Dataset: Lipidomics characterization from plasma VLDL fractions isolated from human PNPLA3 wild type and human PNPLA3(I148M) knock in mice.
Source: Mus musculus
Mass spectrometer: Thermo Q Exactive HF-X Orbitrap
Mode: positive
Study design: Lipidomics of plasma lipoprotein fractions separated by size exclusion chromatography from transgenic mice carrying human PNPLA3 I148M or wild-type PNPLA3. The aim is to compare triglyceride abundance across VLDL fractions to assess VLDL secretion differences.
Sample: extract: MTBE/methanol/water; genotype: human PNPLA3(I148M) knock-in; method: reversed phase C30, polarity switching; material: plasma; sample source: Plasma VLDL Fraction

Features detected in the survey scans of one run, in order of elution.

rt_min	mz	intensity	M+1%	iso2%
6.81	429.2399	2.1e5	-	-
6.81	319.2842	1.9e5	-	-
6.83	496.4209	8.1e5	31	-
6.83	688.5209	4.0e5	34	-
6.83	336.3107	3.3e5	-	-
6.83	436.3418	3.0e5	-	-
6.83	834.6153	1.5e5	-	-
6.84	644.4947	5.2e5	-	-
6.84	571.4614	4.3e5	-	-
6.84	557.4456	2.2e5	-	-
6.84	747.5662	2.0e5	-	-
6.84	776.5733	1.6e5	-	-
6.86	600.4684	5.6e5	37	-
6.87	424.3632	6.9e5	-	-
6.87	790.5897	2.8e5	48	-
6.87	673.5296	2.0e5	-	-
6.89	527.4351	4.6e5	20	-
6.90	702.5368	5.8e5	-	-
6.90	380.3371	4.8e5	25	-
6.90	582.4942	2.1e5	-	-
6.95	371.3154	7.5e5	27	-
6.95	388.3419	3.7e5	-	-
6.96	468.3897	7.3e5	-	-
6.96	452.3947	7.2e5	28	-
6.96	483.4087	4.4e5	-	-
6.96	377.3260	3.7e5	-	-
6.96	659.5138	3.6e5	30	-
6.96	513.4194	2.5e5	-	-
6.96	336.3257	2.4e5	-	-
6.96	578.4185	2.2e5	-	-
6.96	363.3104	1.9e5	-	-
6.97	408.3683	4.7e5	-	-
6.97	538.4678	2.6e5	28	-
7.05	420.3682	1.7e5	-	-
7.08	629.5030	2.5e5	-	-
7.08	717.5559	1.6e5	-	-
7.09	672.5259	4.8e5	-	-
7.09	760.5784	2.5e5	41	-
7.11	541.4508	2.8e5	-	-
7.11	494.4418	2.5e5	-	-
7.11	740.5773	2.4e5	-	-
7.11	425.2871	1.8e5	-	-
7.15	585.4770	2.6e5	-	-
7.22	450.4154	5.0e5	30	-
7.22	716.5519	3.3e5	-	-
7.22	433.3888	2.5e5	-	-
7.22	437.3608	1.8e5	-	-
7.24	665.5972	3.5e5	-	-
7.25	683.6091	4.3e5	55	21
7.27	351.3297	1.8e5	-	-
7.28	721.5856	7.7e5	49	-
7.31	716.6303	1.6e5	-	-
7.33	718.6467	8.6e5	57	-
7.33	746.6767	5.7e5	62	-
7.33	700.6075	5.2e5	-	-
7.33	666.6018	1.7e5	-	-
7.36	353.3026	1.5e5	-	-
7.37	679.6353	3.6e5	43	-
7.39	702.2141	5.7e5	72	52
7.39	769.7146	1.9e5	-	-
7.42	596.5094	2.2e5	44	-
7.52	552.4839	2.2e5	-	-
7.58	436.3580	5.5e5	-	-
7.64	312.3259	5.2e5	24	-
7.67	508.4576	5.3e5	31	-
7.68	492.4029	2.1e5	-	-
7.70	470.4206	3.0e5	29	-
7.88	538.4235	2.0e5	-	-
7.89	339.3451	4.0e5	-	-
8.01	419.3153	1.6e5	-	-
8.04	423.3450	2.2e5	-	-
8.07	566.4994	3.3e5	39	-
8.13	283.2244	1.9e5	-	-
8.17	352.3209	4.6e5	16	-
8.17	443.3342	4.1e5	-	-
8.17	487.3608	3.6e5	-	-
8.17	531.3873	2.8e5	-	-
8.17	415.3033	2.6e5	-	-
8.17	305.1572	2.2e5	-	-
8.17	685.6239	1.9e5	-	-
8.33	729.6509	6.0e5	51	-
8.35	441.2977	1.9e5	-	-
8.35	709.6822	1.8e5	62	-
8.37	751.6332	4.4e5	60	-
8.37	725.6878	4.0e5	35	-
8.37	759.6735	4.0e5	-	-
8.37	760.6664	3.1e5	-	-
8.37	761.6917	2.5e5	59	-
8.38	225.0654	4.7e5	-	-
8.38	461.3361	2.9e5	-	-
8.38	786.6848	2.0e5	-	-
8.38	875.7568	2.0e5	67	-
8.38	517.2564	1.6e5	-	-
8.40	310.2352	1.8e5	-	-
8.41	285.1308	4.3e5	-	-
8.42	731.6614	1.9e5	-	-
8.44	422.3416	6.4e5	-	-
8.44	624.5410	1.7e5	-	-
8.47	746.6787	2.8e5	-	-
8.56	360.3235	5.0e5	-	-
8.57	777.2336	3.2e5	77	36
8.59	776.2330	4.0e5	-	-
8.66	790.5553	1.5e5	50	-
8.68	606.4498	2.1e5	-	-
8.69	781.5766	2.0e5	-	-
8.81	480.2781	7.6e5	32	-
8.81	498.2886	5.4e5	30	-
8.81	462.2673	2.1e5	-	-
8.82	738.5343	2.5e5	51	-
8.82	540.3358	1.8e5	-	-
8.87	580.4341	5.0e5	32	-
9.46	512.5041	1.8e5	40	-
9.58	626.2161	1.9e5	49	-
9.65	466.5349	6.1e5	35	-
9.71	447.3451	1.6e5	-	-
9.83	850.2518	3.3e5	76	59
9.95	322.2528	2.0e5	-	-
9.97	828.5542	1.5e5	-	-
9.98	717.5555	1.5e5	-	-
10.04	202.1299	8.1e5	-	-
10.08	395.3500	4.1e5	-	-
10.17	237.1344	1.7e5	-	-
10.20	681.5826	2.2e5	-	-
10.20	878.5703	2.0e5	62	-
10.22	674.6200	3.8e5	53	-
10.29	639.5825	2.0e5	-	-
10.30	680.5785	7.1e5	-	-
10.30	659.6041	6.3e5	-	-
10.32	675.5441	6.4e5	43	14
10.32	754.5389	1.9e5	49	-
10.33	745.6573	4.4e5	45	-
10.33	322.2527	1.7e5	-	-
10.35	637.6246	6.5e5	47	-
10.36	252.1447	1.5e5	-	-
10.39	772.5492	2.5e5	53	-
10.41	778.5388	5.4e5	51	-
10.48	801.5988	1.6e5	-	-
10.53	480.2786	1.7e5	-	-
10.54	783.5932	2.9e5	43	-
10.54	660.6089	2.2e5	-	-
10.54	325.1981	1.5e5	-	-
10.56	705.5544	2.5e5	37	-
10.56	531.4081	2.0e5	42	-
10.57	493.4731	6.6e5	-	-
10.63	339.1775	1.5e5	-	-
10.69	807.5597	2.5e5	-	-
10.70	705.5909	3.7e5	-	-
10.72	683.6092	6.7e5	-	-
10.75	288.9218	2.8e5	-	-
10.75	226.9515	2.1e5	-	-
10.78	211.1918	4.5e5	-	-
10.78	276.1067	1.7e5	-	-
10.81	754.5388	5.2e5	49	-
10.81	874.5577	2.2e5	65	-
10.85	429.3727	2.6e5	-	-
10.88	684.6124	3.5e5	-	-
10.91	706.5943	2.0e5	-	-
10.91	663.6404	1.7e5	-	-
10.91	801.5984	1.6e5	-	-
10.92	608.4654	7.3e5	-	-
10.95	251.1501	2.6e5	-	-
10.95	269.1971	1.6e5	-	-
10.97	609.4686	2.6e5	-	-
10.98	257.1359	1.6e5	-	-
11.04	774.5649	4.4e5	40	-
11.04	727.5758	2.4e5	40	-
11.06	700.2349	1.6e5	59	-
11.09	225.1347	6.6e5	-	-
11.09	924.2705	2.5e5	77	64
11.10	405.1254	1.8e5	-	-
11.10	900.5602	1.8e5	-	-
11.12	253.1658	6.7e5	-	-
11.12	258.1561	1.5e5	-	-
11.14	328.2540	2.7e5	-	-
11.14	253.1273	2.3e5	-	-
11.17	371.2769	3.8e5	-	-
11.17	235.1301	1.9e5	-	-
11.19	226.1743	4.4e5	-	-
11.19	722.5900	2.4e5	-	-
11.19	214.1299	2.2e5	-	-
11.19	457.2773	1.8e5	-	-
11.19	237.0961	1.8e5	-	-
11.19	311.1825	1.7e5	-	-
11.20	265.2386	1.6e5	-	-
11.20	703.5398	1.6e5	-	-
11.22	778.5370	3.5e5	48	-
11.22	254.0941	2.2e5	-	-
11.23	240.1148	2.7e5	-	-
11.23	293.2334	2.6e5	-	-
11.25	331.1124	2.0e5	-	-
11.26	498.4003	2.6e5	-	-
11.26	221.1398	2.5e5	-	-
11.26	269.1719	2.5e5	-	-
11.26	277.1406	1.8e5	-	-
11.28	399.3084	2.1e5	-	-
11.29	265.1658	1.5e5	-	-
11.31	215.0791	2.2e5	-	-
11.31	261.1309	2.0e5	-	-
11.32	828.5518	4.2e5	45	-
11.32	279.2179	3.1e5	-	-
11.32	207.1241	2.6e5	-	-
11.32	236.1869	2.6e5	-	-
11.32	249.1707	1.6e5	-	-
11.32	201.6379	1.5e5	-	-
11.34	263.1249	2.3e5	-	-
11.34	285.1669	2.0e5	-	-
11.35	211.1178	5.9e5	-	-
11.35	734.5784	2.2e5	-	-
11.35	856.5859	2.1e5	70	-
11.38	760.5774	1.5e5	-	-
11.41	223.1918	2.0e5	-	-
11.41	211.1805	1.8e5	-	-
11.44	818.5701	4.7e5	58	-
11.44	243.1563	2.1e5	-	-
11.44	833.5888	1.8e5	-	-
11.44	341.1932	1.7e5	-	-
11.45	599.5040	7.3e5	43	-
11.45	719.5711	5.5e5	46	-
11.45	881.5163	2.6e5	45	-
11.45	325.1617	1.8e5	-	-
11.47	859.5347	4.1e5	52	-
11.48	494.4764	2.4e5	-	-
11.48	802.5367	1.7e5	-	-
11.50	206.1034	4.4e5	-	-
11.50	281.1971	2.8e5	-	-
11.50	746.6621	1.9e5	-	-
11.50	204.1595	1.5e5	-	-
11.51	208.1194	5.8e5	-	-
11.51	393.3393	3.0e5	-	-
11.51	205.1448	2.1e5	-	-
11.51	240.1452	1.6e5	-	-
11.53	294.1549	1.7e5	-	-
11.53	255.2179	1.5e5	-	-
11.54	760.6661	2.6e5	40	-
11.54	251.1115	2.4e5	-	-
11.54	253.2022	2.1e5	-	-
11.54	522.5080	2.1e5	-	-
11.54	297.1670	1.7e5	-	-
11.54	301.1620	1.6e5	-	-
11.54	269.1607	1.5e5	-	-
11.54	759.6733	1.5e5	-	-
11.56	885.5498	2.6e5	43	-
11.56	213.1962	2.6e5	-	-
11.56	227.1754	2.5e5	-	-
11.56	725.6885	1.9e5	-	-
11.56	786.6852	1.6e5	-	-
11.57	355.2816	4.4e5	-	-
11.57	625.5201	3.8e5	41	-
11.57	215.1503	3.8e5	-	-
11.57	304.2493	2.2e5	-	-
11.57	227.1870	2.0e5	-	-
11.57	329.1933	1.7e5	-	-
11.57	907.5316	1.7e5	-	-
11.58	241.1659	2.7e5	-	-
11.61	221.1760	1.5e5	-	-
11.63	852.5606	6.5e5	42	22
11.63	323.2984	3.2e5	-	-
11.63	540.5358	1.8e5	-	-
11.63	248.1353	1.6e5	-	-
11.63	803.6063	1.6e5	-	-
11.64	575.5037	4.0e5	35	-
11.64	835.5348	1.7e5	-	-
11.64	339.1391	1.7e5	-	-
11.64	281.1722	1.5e5	-	-
11.66	295.1877	1.9e5	-	-
11.69	212.1587	1.7e5	-	-
11.69	245.1720	1.7e5	-	-
11.72	227.1502	4.0e5	-	-
11.73	832.5858	8.0e5	-	-
11.78	205.1295	4.8e5	-	-
11.78	833.5894	4.3e5	-	-
11.78	255.1062	4.2e5	-	-
11.78	878.5760	3.3e5	53	-
11.78	268.1397	1.6e5	-	-
11.83	794.5701	6.1e5	54	-
11.83	273.1669	5.2e5	-	-
11.83	209.1007	5.1e5	-	-
11.83	303.1175	5.1e5	-	-
11.83	237.1710	4.4e5	-	-
11.83	341.2662	2.2e5	-	-
11.83	226.1912	1.9e5	-	-
11.83	223.1188	1.9e5	-	-
11.83	297.1220	1.5e5	-	-
11.89	266.1966	1.6e5	-	-
11.89	902.5755	1.5e5	61	-
11.91	209.1397	4.5e5	-	-
11.91	241.2023	2.6e5	-	-
11.91	816.5906	2.1e5	59	-
11.91	235.1551	1.8e5	-	-
11.91	295.2241	1.5e5	-	-
11.92	778.5363	2.3e5	-	-
11.92	315.1774	2.3e5	-	-
11.94	219.1449	1.9e5	-	-
11.94	248.1241	1.5e5	-	-
11.95	251.1864	3.2e5	-	-
11.98	815.7162	1.8e5	-	-
12.00	411.3510	2.6e5	-	-
12.00	758.6773	2.6e5	-	-
12.00	257.1722	1.6e5	-	-
12.00	350.2982	1.5e5	-	-
12.01	730.6827	7.3e5	60	-
12.01	847.6043	6.4e5	51	-
12.01	570.5476	4.7e5	34	-
12.01	710.6165	4.0e5	-	-
12.01	333.2998	2.8e5	-	-
12.01	281.1356	2.6e5	-	-
12.01	268.1762	1.8e5	-	-
12.01	210.1794	1.7e5	-	-
12.01	685.6938	1.6e5	-	-
12.01	313.1981	1.6e5	-	-
12.01	291.2535	1.5e5	-	-
12.01	822.6024	1.5e5	-	-
12.03	207.1603	2.4e5	-	-
12.04	669.6210	2.9e5	-	-
12.04	445.3673	2.7e5	-	-
12.05	709.6909	4.6e5	44	-
12.05	362.1508	3.7e5	-	-
12.05	759.6762	3.6e5	-	-
12.05	213.1597	3.0e5	-	-
12.05	213.1096	3.0e5	-	-
12.05	725.6872	2.2e5	-	-
12.05	203.1391	2.1e5	-	-
12.05	208.1331	1.5e5	-	-
12.07	769.6915	9.1e5	-	-
12.07	753.7197	5.7e5	-	-
12.07	798.7212	3.4e5	-	-
12.07	267.1814	3.4e5	-	-
12.07	508.5819	3.3e5	-	-
12.07	878.5748	3.2e5	-	-
12.07	331.1724	2.2e5	-	-
12.07	393.3209	2.1e5	-	-
12.07	787.7083	2.0e5	-	-
12.08	799.7243	3.4e5	59	-
12.08	477.4783	2.8e5	-	-
12.08	749.7242	2.6e5	-	-
12.08	756.6813	2.2e5	-	-
12.08	839.7940	2.1e5	-	-
12.10	716.5637	3.7e5	-	-
12.10	257.1244	3.0e5	-	-
12.10	230.1239	2.4e5	-	-
12.13	261.0656	2.9e5	-	-
12.14	224.9333	6.9e5	-	-
12.14	825.5426	6.6e5	134	-
12.14	896.5399	6.1e5	55	-
12.14	807.0079	5.5e5	-	-
12.14	807.4337	5.0e5	-	-
12.14	890.5230	4.3e5	-	-
12.14	766.5679	4.3e5	-	-
12.14	807.3850	3.2e5	-	-
12.14	805.7245	3.0e5	-	-
12.16	964.5262	4.4e5	-	-
12.17	480.7912	4.6e5	-	-
12.17	344.2277	3.2e5	-	-
12.18	850.6058	8.1e5	75	-
12.18	819.0635	3.7e5	-	-
12.20	806.7351	5.8e5	-	-
12.20	744.7002	4.9e5	-	-
12.20	806.1306	4.5e5	-	-
12.20	354.3362	3.0e5	-	-
12.21	746.6975	7.0e5	-	-
12.21	761.6884	5.2e5	-	-
12.21	686.5929	3.2e5	-	-
12.21	300.2015	2.7e5	-	-
12.23	224.9364	5.5e5	-	-
12.23	755.6784	5.3e5	56	-
12.23	754.7228	4.7e5	-	-
12.23	336.3105	4.2e5	-	-
12.23	239.1275	3.3e5	-	-
12.24	218.1328	4.5e5	-	-
12.24	689.6428	4.4e5	-	-
12.24	208.3982	3.9e5	-	-
12.24	700.6375	3.9e5	-	-
12.24	208.3928	3.9e5	-	-
12.24	207.1601	3.3e5	-	-
12.26	709.6922	5.2e5	-	-
12.26	436.3574	4.9e5	-	-
12.26	710.6168	4.0e5	-	-
12.26	360.1800	3.7e5	-	-
12.26	203.1390	2.7e5	-	-
12.27	208.1416	7.0e5	-	-
12.27	208.1477	5.3e5	-	-
12.27	658.5966	4.8e5	-	-
12.27	205.1295	4.5e5	-	-
12.27	498.4001	4.2e5	-	-
12.27	474.3903	4.1e5	-	-
12.27	215.1502	3.8e5	-	-
12.27	301.4880	3.1e5	-	-
12.27	230.1238	2.6e5	-	-
12.27	388.8002	2.1e5	-	-
12.29	223.0698	7.4e5	-	-
12.29	223.1552	6.8e5	-	-
12.29	365.1357	4.6e5	-	-
12.29	237.1708	4.4e5	-	-
12.29	659.5134	4.1e5	-	-
12.29	281.1219	4.1e5	-	-
12.29	255.0852	4.1e5	-	-
12.29	253.1271	4.0e5	-	-
12.29	549.5358	4.0e5	-	-
12.29	279.2542	3.9e5	-	-
12.29	672.5250	3.1e5	-	-
